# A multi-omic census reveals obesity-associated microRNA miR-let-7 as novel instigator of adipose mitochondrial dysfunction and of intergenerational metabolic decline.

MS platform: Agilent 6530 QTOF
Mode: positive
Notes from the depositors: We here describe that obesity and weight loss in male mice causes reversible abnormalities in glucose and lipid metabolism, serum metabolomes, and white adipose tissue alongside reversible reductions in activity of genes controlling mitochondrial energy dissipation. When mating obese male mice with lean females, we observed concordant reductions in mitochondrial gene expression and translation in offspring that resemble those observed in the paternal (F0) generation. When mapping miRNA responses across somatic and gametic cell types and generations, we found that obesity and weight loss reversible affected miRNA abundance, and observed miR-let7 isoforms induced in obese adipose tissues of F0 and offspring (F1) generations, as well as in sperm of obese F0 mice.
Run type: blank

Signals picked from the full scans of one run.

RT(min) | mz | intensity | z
0.87 | 64.016 | 4.8e4 | 1
0.88 | 90.977 | 2.6e4 | -
0.89 | 128.068 | 2.0e5 | 1
0.89 | 122.078 | 1.2e4 | -
0.89 | 181.025 | 6.4e3 | -
0.89 | 241.133 | 6.2e3 | -
0.89 | 164.930 | 5.2e3 | -
0.90 | 106.087 | 2.6e6 | 1
0.90 | 88.076 | 7.0e4 | 1
0.90 | 70.066 | 1.8e4 | 1
0.90 | 44.050 | 3.9e3 | -
0.90 | 142.948 | 9.9e3 | -
0.90 | 262.906 | 5.5e3 | -
0.90 | 248.027 | 5.0e3 | -
0.91 | 104.107 | 9.2e4 | 1
0.91 | 164.127 | 8.8e3 | -
0.91 | 346.003 | 6.8e3 | -
0.91 | 130.086 | 6.6e3 | -
0.92 | 148.096 | 2.4e4 | -
0.92 | 186.053 | 1.3e4 | 1
0.92 | 149.096 | 3.8e3 | -
0.93 | 98.984 | 9.8e4 | -
0.93 | 120.066 | 4.6e4 | -
0.93 | 348.857 | 6.2e3 | -
0.93 | 416.873 | 5.2e3 | -
0.93 | 74.061 | 4.7e3 | -
0.93 | 291.907 | 1.1e4 | -
0.93 | 250.880 | 4.7e3 | -
0.94 | 162.112 | 4.4e3 | -
0.94 | 131.082 | 1.7e4 | -
0.94 | 136.097 | 1.2e4 | -
0.94 | 157.097 | 1.1e4 | 1
0.94 | 193.930 | 9.9e3 | -
0.95 | 118.086 | 2.7e4 | 1
0.95 | 335.162 | 2.1e4 | 1
0.95 | 334.164 | 5.4e3 | -
0.95 | 307.167 | 4.1e3 | -
0.95 | 177.957 | 4.1e3 | -
0.96 | 164.092 | 2.3e5 | 1
0.96 | 281.171 | 7.2e3 | -
